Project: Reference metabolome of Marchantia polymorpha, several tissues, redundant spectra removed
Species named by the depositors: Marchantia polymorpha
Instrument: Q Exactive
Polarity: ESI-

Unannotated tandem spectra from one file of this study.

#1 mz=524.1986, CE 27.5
big peaks [>30%]: 71.0124 / 146.0811 / 380.1564 / 422.1674 / 524.1989
mid-size peaks [5-30%]: 57.0332 / 59.0124 / 71.0488 / 89.0230 / 101.0231 / 113.0230 / 308.1354 / 462.1981
small peaks [<5%]: 88.0389

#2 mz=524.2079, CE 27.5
big peaks [>30%]: 524.2080
mid-size peaks [5-30%]: 121.0282
small peaks [<5%]: 107.0489 / 146.0236 / 147.0312 / 159.0315 / 160.0394 / 176.0342 / 206.0817 / 266.0826 / 311.1166 / 438.1473 / 452.1500 / 466.1657

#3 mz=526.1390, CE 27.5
big peaks [>30%]: 121.0282 / 153.0005 / 277.0540 / 439.1071
mid-size peaks [5-30%]: 123.0438 / 154.0084 / 243.0662 / 526.1406
small peaks [<5%]: 93.0331 / 108.0203 / 185.9987 / 242.0585 / 440.1096

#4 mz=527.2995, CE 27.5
big peaks [>30%]: 59.0123 / 61.9869 / 78.8792 / 364.3893

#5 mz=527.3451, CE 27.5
big peaks [>30%]: 75.0073
small peaks [<5%]: 467.3242

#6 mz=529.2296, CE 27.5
big peaks [>30%]: 57.0332 / 59.0125 / 71.0123 / 73.0281 / 89.0229 / 99.0437 / 101.0230 / 125.0231 / 161.0444 / 529.2314
mid-size peaks [5-30%]: 113.0231 / 123.0441 / 179.0552 / 323.0981

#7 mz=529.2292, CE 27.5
big peaks [>30%]: 57.0332 / 59.0124 / 71.0124 / 73.0281 / 99.0438 / 101.0230 / 125.0231 / 205.1228
mid-size peaks [5-30%]: 83.0124 / 89.0230 / 113.0231 / 123.0438 / 161.0443 / 529.2307

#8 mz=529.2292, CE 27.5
big peaks [>30%]: 57.0332 / 59.0124 / 99.0437 / 101.0230 / 125.0231 / 205.1227
mid-size peaks [5-30%]: 71.0124 / 73.0280 / 89.0230 / 113.0230 / 161.0446 / 165.0911 / 223.1336 / 385.1863

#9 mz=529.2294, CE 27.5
big peaks [>30%]: 57.0332 / 59.0124 / 71.0125 / 73.0281 / 99.0438 / 101.0231 / 123.0439 / 125.0232 / 161.0446
mid-size peaks [5-30%]: 89.0231 / 113.0232 / 179.0557 / 323.0983 / 529.2324

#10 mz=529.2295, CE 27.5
big peaks [>30%]: 57.0332 / 59.0124 / 71.0125 / 73.0280 / 89.0229 / 99.0437 / 101.0230 / 123.0439 / 125.0231 / 161.0445
mid-size peaks [5-30%]: 113.0231 / 119.0337 / 179.0553 / 323.0979

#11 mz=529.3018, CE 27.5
big peaks [>30%]: 87.0436 / 305.2485
mid-size peaks [5-30%]: 71.0123 / 72.0201 / 96.9587 / 139.0755 / 153.0910 / 205.1965 / 261.2224 / 269.2272 / 287.2380 / 349.2392
small peaks [<5%]: 71.0487 / 73.0279

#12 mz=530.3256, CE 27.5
big peaks [>30%]: 83.0124 / 277.2174 / 435.2755
mid-size peaks [5-30%]: 73.0281 / 157.0496 / 480.3333
small peaks [<5%]: 55.0175 / 57.0331 / 59.0123 / 101.0230 / 175.0604 / 278.2209 / 436.2772 / 471.2529
